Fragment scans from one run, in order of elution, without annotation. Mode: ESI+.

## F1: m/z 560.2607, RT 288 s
mz,intensity
86.1018,11
177.1313,13
195.1330,10
200.1012,12
241.0912,11
269.1798,13
274.1236,12
277.1400,13
373.0206,13
392.0815,10
396.7834,11
398.9165,11
430.5222,13
560.2616,100

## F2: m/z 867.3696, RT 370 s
mz,intensity
118.0882,7
119.0882,9
219.0095,9
223.0048,8
358.8482,7
383.9012,8
407.0557,9
415.0757,7
437.1891,18
438.2019,7
453.1676,100
454.1722,26
455.1675,16
751.0157,9

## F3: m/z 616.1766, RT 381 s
mz,intensity
155.0807,3
318.8716,3
384.1316,3
437.2085,3
441.0241,3
464.5139,3
555.1776,3
557.0267,4
557.1649,41
558.1652,17
559.1707,4
573.1349,5
614.1826,6
616.1761,100

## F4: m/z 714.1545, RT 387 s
mz,intensity
132.0996,10
141.1006,9
155.0829,11
164.9305,9
187.1523,10
249.1443,9
350.1579,10
437.1951,15
614.1788,19
616.1748,100
617.1832,43
618.1932,10
620.2143,10
634.2681,11

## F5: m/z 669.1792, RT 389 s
mz,intensity
256.2406,8
315.2038,8
337.2303,7
367.2404,8
497.2085,10
512.1590,10
566.0925,8
594.1710,8
614.1773,21
615.1805,9
616.1726,100
617.1772,48
618.1839,11
667.2776,9

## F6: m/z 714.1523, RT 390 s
mz,intensity
129.1078,10
199.1511,10
201.0885,10
233.1808,12
252.2725,9
282.2817,18
614.1893,25
615.1744,13
616.1723,100
616.2958,11
617.1783,36
618.1809,21
684.3810,10
690.1320,10

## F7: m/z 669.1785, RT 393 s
mz,intensity
115.0836,14
147.0147,14
203.0584,13
295.2285,12
408.4086,12
488.1295,12
574.0627,14
590.1672,13
593.2909,13
615.1870,18
616.1723,100
617.1791,41
618.1812,18
656.1532,12

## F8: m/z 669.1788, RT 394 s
mz,intensity
156.9553,10
167.0924,10
307.0148,11
321.2045,12
357.2089,11
363.2415,10
366.9066,11
522.2418,11
614.1801,21
615.2255,15
616.1754,100
617.1779,58
618.1913,17
666.9859,10

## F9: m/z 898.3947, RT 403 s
mz,intensity
197.1174,12
313.2805,12
459.2555,11
498.6689,16
518.3135,34
587.8997,11
614.1758,19
615.1898,17
616.1746,100
616.3149,13
617.1815,90
618.1718,12
656.1847,17
843.3066,13

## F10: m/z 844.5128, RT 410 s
mz,intensity
104.1109,30
175.1399,7
184.0759,7
312.7424,8
459.2469,17
459.3029,7
460.2539,8
496.3434,9
518.3204,100
519.3203,32
558.7021,6
616.1880,11
618.2013,8
771.0143,7

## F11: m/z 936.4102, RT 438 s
mz,intensity
212.9420,14
303.2327,13
311.2744,15
317.2295,14
392.3241,14
543.0536,14
574.0427,13
614.0411,14
614.9132,15
616.1724,100
617.1805,16
618.1844,20
776.1661,13
892.7173,14

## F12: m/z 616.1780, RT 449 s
mz,intensity
217.0816,8
291.2431,8
301.1392,16
335.1281,13
335.3181,9
336.2360,8
339.1729,12
341.1536,9
487.2798,17
543.2362,9
557.1602,42
558.1652,15
614.1761,14
616.1773,100

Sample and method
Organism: Mus musculus
MS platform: maXis
Sample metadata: method: extraction ethanol-water (9:1); C18 positive ESI; sex: female; health: healthy; extract: ethanol-water (9:1); genotype: specific pathogen free
Dataset: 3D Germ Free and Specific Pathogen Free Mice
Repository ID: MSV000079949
